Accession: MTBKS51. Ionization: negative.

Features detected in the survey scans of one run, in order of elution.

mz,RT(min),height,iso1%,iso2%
103.918,10.80,1.1e1,-,-
134.986,10.80,1.0e1,-,-
187.853,10.80,6.1e0,-,-
183.014,10.84,1.0e1,-,-
144.922,10.84,9.9e0,-,-
256.099,10.85,1.4e1,-,-
216.855,10.85,1.3e1,-,-
272.788,10.85,9.1e0,-,-
188.850,10.86,6.9e0,-,-
270.853,10.86,6.1e0,-,-
195.814,10.87,2.7e1,-,-
101.929,10.87,8.1e0,-,-
162.979,10.87,1.0e1,-,-
112.984,10.87,8.1e0,-,-
180.860,10.89,6.2e0,-,-
125.874,10.91,2.5e1,-,-
199.804,10.91,1.8e1,-,-
199.851,10.92,1.5e1,-,-
170.832,10.93,3.2e1,-,-
127.870,10.93,2.0e1,-,-
179.840,10.93,7.8e0,-,-
349.230,10.93,6.5e0,-,-
159.872,10.93,1.2e1,-,-
168.983,10.93,9.1e0,-,-
134.992,10.93,8.7e0,-,-
406.274,10.93,8.5e0,-,-
144.921,10.93,8.1e0,-,-
102.945,10.96,1.9e1,-,-
178.861,10.96,8.1e0,-,-
474.271,10.96,7.6e0,-,-
141.863,10.97,9.1e0,-,-
153.871,10.98,1.0e1,-,-
112.986,10.98,1.0e1,-,-
172.830,10.98,2.6e1,-,-
201.805,10.98,6.6e0,-,-
102.948,10.99,2.6e1,-,-
114.933,10.99,1.2e1,-,-
174.858,10.99,1.0e1,-,-
146.936,11.00,8.1e0,-,-
315.248,11.00,7.7e0,-,-
